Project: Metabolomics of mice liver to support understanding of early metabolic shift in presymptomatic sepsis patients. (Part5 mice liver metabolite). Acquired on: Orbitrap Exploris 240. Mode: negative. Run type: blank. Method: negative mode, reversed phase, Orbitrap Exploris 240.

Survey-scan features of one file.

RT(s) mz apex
332 385.032 3.3e5
332 431.037 1.7e5
332 349.868 1.3e5
333 162.839 6.1e5
333 126.881 3.5e5
333 128.878 2.5e5
333 172.868 2.3e5
333 164.836 1.9e5
333 256.955 1.1e5
335 229.874 2.8e5
339 89.024 3.7e5
339 125.873 1.5e6
339 197.902 2.7e5
344 127.870 9.4e5
344 102.949 3.5e5
344 133.907 1.1e5
345 125.873 1.4e6
347 187.873 1.2e5
354 127.870 9.8e5
354 89.024 3.7e5
354 656.715 1.2e5
354 133.907 1.1e5
357 219.863 1.9e5
360 135.902 1.5e6
360 125.873 1.5e6
362 127.870 9.7e5
363 89.024 3.8e5
367 125.873 1.7e6
367 213.873 1.2e5
367 223.902 1.1e5
367 102.949 3.1e5
369 126.881 2.8e5
369 125.873 1.3e6
370 157.872 2.0e5
372 170.833 1.7e5
372 168.836 1.1e5
373 160.842 5.6e5
373 170.871 3.2e5
373 126.881 3.1e5
373 187.861 1.9e5
373 221.842 1.8e5
373 189.858 1.5e5
374 219.845 2.9e5
378 102.949 3.0e5
378 301.914 1.7e5
378 311.943 1.3e5
378 89.024 3.8e5
379 125.873 1.5e6
379 127.870 1.1e6
386 125.873 1.6e6
386 207.837 6.9e5
386 205.840 6.5e5
386 209.834 2.2e5
386 197.808 1.2e5
387 215.868 1.7e6
387 217.866 1.2e6
387 161.850 2.6e5
387 129.867 1.7e5
387 293.885 1.2e5
388 89.024 3.8e5
389 197.890 1.4e5
390 153.900 1.3e5
391 127.870 9.2e5
392 102.949 3.3e5
394 102.949 2.9e5
395 125.873 1.6e6
395 123.878 1.2e5
397 127.870 1.0e6
397 238.875 2.4e5
397 228.846 1.7e5
400 163.847 2.8e5
400 230.843 1.4e5
401 233.861 1.3e5
402 135.902 1.8e6
403 102.949 2.9e5
406 201.889 3.0e5
409 125.873 1.6e6
409 127.870 1.0e6
409 148.879 2.5e5
409 279.905 1.4e5
409 112.986 2.0e6
410 186.114 3.7e5
410 183.848 3.4e5
410 155.874 3.1e5
411 127.870 8.7e5
411 301.914 1.3e5
412 135.902 1.5e6
412 133.907 1.2e5
413 102.949 3.2e5
413 326.830 2.9e5
414 112.986 2.4e6
415 126.881 3.0e5
415 185.845 2.1e5
418 89.024 3.7e5
419 243.890 1.8e5
420 248.887 1.5e5
421 89.024 3.7e5
421 173.082 2.8e5
421 244.985 1.5e5
421 125.873 1.3e6
429 149.887 2.1e5
429 112.986 2.5e6
429 193.877 2.5e5
431 239.093 1.3e5
434 138.020 8.5e5
434 298.943 4.7e5
434 211.098 1.2e5
435 183.005 1.3e5
436 309.963 9.7e5
436 299.935 7.0e5
436 289.906 1.3e5
436 322.941 1.1e5
437 187.098 2.0e6
437 329.927 3.8e5
437 241.039 1.6e5
437 339.956 7.2e5
437 223.028 4.7e5
439 171.103 5.1e5
439 348.051 2.0e5
439 338.023 1.9e5
442 214.145 1.5e5
443 412.207 1.7e6
443 68.996 1.5e6
443 361.209 9.9e5
443 344.219 5.9e5
443 334.190 4.0e5
443 298.214 3.9e5
443 253.192 2.2e5
443 336.187 1.3e5
443 236.096 2.3e5
443 357.197 1.4e5
444 385.961 7.3e5
444 223.028 6.7e5
444 375.933 2.5e5
444 241.039 1.7e5
444 287.198 1.5e5
446 309.101 2.7e5
447 197.963 1.2e5
449 165.979 1.9e5
450 201.113 3.0e5
453 228.161 1.9e5
455 250.976 2.3e5
455 134.988 1.5e5
456 309.101 3.6e5
460 215.129 3.1e5
460 299.198 2.7e5
460 431.229 1.7e5
462 102.949 3.4e5
463 242.176 1.7e6
463 387.099 1.9e5
463 199.134 1.2e5
464 413.975 1.1e6
464 297.047 5.1e5
464 405.943 1.5e5
464 281.027 1.4e5
464 112.986 3.6e6
467 459.980 2.1e5
469 381.987 4.5e5
469 370.003 1.4e5
469 427.989 1.2e5
470 383.982 6.8e6
470 373.953 2.8e6
470 396.960 6.8e5
470 451.970 2.8e5
470 363.924 2.2e5
470 540.821 2.1e5
470 371.958 1.7e5
470 365.922 1.6e5
470 447.981 1.3e5
470 400.972 1.3e5
471 119.908 2.3e5
471 229.144 1.1e5
472 316.948 1.1e5
477 618.763 1.8e5
478 428.070 2.1e5
478 418.041 1.1e5
478 293.176 5.9e5
478 438.098 1.6e5
479 135.902 2.1e6
480 472.834 4.5e5
480 207.139 7.9e5
481 239.129 2.5e5
482 331.249 2.4e5
482 473.996 1.4e5
483 429.988 1.9e5
483 419.959 1.8e5
483 243.160 1.5e5
486 380.015 3.3e5
486 390.044 2.9e5
486 334.010 1.5e5
486 344.038 1.5e5
486 382.012 1.1e5
487 346.054 1.4e5
487 227.165 1.3e5
487 336.026 1.2e5
488 411.305 1.1e5
491 163.897 1.2e5
492 371.901 1.1e5
494 194.082 2.8e5
496 223.901 1.2e5
496 608.809 1.1e5
497 458.001 2.5e6
497 447.972 9.2e5
497 394.890 4.1e5
497 470.979 2.2e5
497 349.836 1.6e5
497 456.005 1.5e5
497 525.989 1.2e5
500 211.918 1.3e6
500 127.870 9.6e5
501 227.894 7.2e5
501 228.846 1.8e5
501 214.867 1.4e5
501 223.901 1.3e5
501 201.889 4.4e5
502 217.866 9.7e5
502 157.899 2.4e5
503 135.902 2.4e6
503 137.899 7.8e5
503 123.902 2.2e5
503 91.912 1.4e5
503 443.831 1.4e5
503 293.885 1.2e5
503 213.915 4.6e5
503 207.837 3.2e5
503 203.886 2.6e5
503 242.944 1.7e5
504 223.901 1.1e5
505 343.260 2.6e5
506 328.213 1.7e5
507 474.835 1.4e5
508 239.067 3.8e5
509 125.873 1.6e6
509 224.895 5.6e5
509 279.905 2.8e5
509 169.925 2.8e5
509 161.850 1.5e5
509 230.843 1.3e5
510 265.148 3.8e6
510 333.135 1.7e5
510 350.125 1.1e5
511 205.840 3.1e5
511 142.914 2.7e5
511 226.892 1.9e5
511 186.904 1.5e5
511 209.834 1.1e5
513 123.878 1.1e5
514 297.153 2.1e6
514 289.934 2.3e5
514 365.140 1.4e5
515 307.856 2.6e5
515 404.846 1.3e5
516 158.908 2.2e5
516 521.774 1.3e5
517 135.902 2.5e6
517 215.868 1.5e6
517 248.904 3.4e5
517 101.941 3.2e5
517 252.916 1.7e5
517 159.897 1.5e5
517 303.913 1.5e5
517 238.937 1.3e5
518 238.875 3.8e5
518 129.867 1.7e5
518 223.901 1.3e5
519 145.931 2.7e6
519 235.926 2.6e6
519 225.897 2.3e6
519 221.947 1.8e6
519 177.957 8.9e5
519 167.928 7.4e5
519 234.924 4.9e5
519 133.907 1.7e5
519 240.872 1.5e5
520 150.877 1.5e5
520 125.873 1.5e6
520 163.847 1.5e5
521 148.879 4.2e5
521 313.238 2.2e5
521 219.863 1.9e5
522 243.890 1.8e5
522 326.903 3.9e5
523 223.901 1.1e5
524 456.861 1.5e5
525 206.973 1.0e6
525 192.993 3.7e5
527 548.195 3.0e5
527 569.206 2.0e5
528 547.204 3.9e5
528 411.305 2.6e7
528 457.311 2.3e7
528 112.986 5.6e6
528 823.618 3.3e6
528 525.299 2.8e6
528 479.293 2.3e6
528 474.301 1.5e6
528 447.282 1.4e6
528 845.600 1.2e6
528 202.079 1.0e6
528 511.230 9.2e5
528 876.530 7.4e5
528 547.281 6.4e5
528 536.171 5.8e5
528 470.288 5.4e5
528 540.234 5.4e5
528 657.161 4.0e5
528 102.949 4.0e5
528 912.507 3.8e5
528 923.543 2.9e5
528 421.226 2.6e5
528 559.176 2.2e5
528 527.275 2.1e5
528 403.953 2.1e5
528 410.299 1.9e5
528 501.202 1.8e5
528 913.586 1.8e5
528 560.182 1.7e5
528 496.284 1.7e5
528 543.256 1.7e5
528 620.223 1.4e5
528 203.087 1.4e5
528 494.229 1.2e5
529 68.996 2.6e6
529 556.228 2.1e6
529 723.482 7.7e5
529 625.223 5.9e5
529 552.234 4.4e5
529 693.211 3.2e5
529 559.237 3.1e5
529 579.218 2.7e5
529 541.264 2.6e5
529 624.215 2.3e5
529 615.268 2.3e5
529 456.304 2.2e5
529 565.238 1.8e5
529 692.204 1.7e5
529 609.251 1.7e5
529 725.148 1.7e5
529 265.148 1.5e5
529 703.165 1.4e5
529 598.239 1.4e5
529 715.201 1.3e5
529 574.144 1.2e5
529 217.952 1.2e5
529 376.891 1.1e5
530 546.199 9.3e5
530 299.919 7.2e5
530 721.487 2.7e5
530 455.188 1.4e5
530 761.199 1.3e5
530 309.174 4.1e6
530 255.929 1.5e5
530 394.152 1.4e5
530 393.250 1.1e5
531 436.132 1.8e5
531 446.161 1.7e5
536 532.020 1.6e6
536 521.991 6.9e5
536 544.997 1.8e5
537 311.169 4.2e6
537 379.156 3.0e5
538 447.144 1.1e5
543 353.200 2.0e6
543 408.101 2.6e5
543 418.130 1.5e5
543 398.072 1.3e5
545 436.132 9.3e5
545 446.161 8.5e5
545 472.109 5.7e5
545 393.249 4.7e5
545 459.138 2.4e5
545 514.148 1.8e5
545 482.138 1.4e5
545 495.115 2.7e5
547 223.901 1.1e5
549 443.332 1.7e5
550 421.227 4.2e6
550 489.214 1.9e5
550 133.907 1.7e5
550 557.202 1.2e5
551 397.227 1.1e6
556 441.253 7.8e5
556 398.072 6.0e5
556 408.101 4.2e5
556 709.990 2.0e5
556 421.078 1.7e5
556 418.130 1.4e5
556 373.204 1.3e5
556 510.133 1.1e5
557 133.907 1.4e5
560 485.279 4.7e5
564 293.179 1.6e6
564 529.305 3.3e5
566 325.184 4.7e6
566 393.172 2.7e5
566 461.160 1.3e5
566 328.827 1.2e5
566 219.951 1.2e5
567 145.931 3.0e6
567 223.901 1.4e5
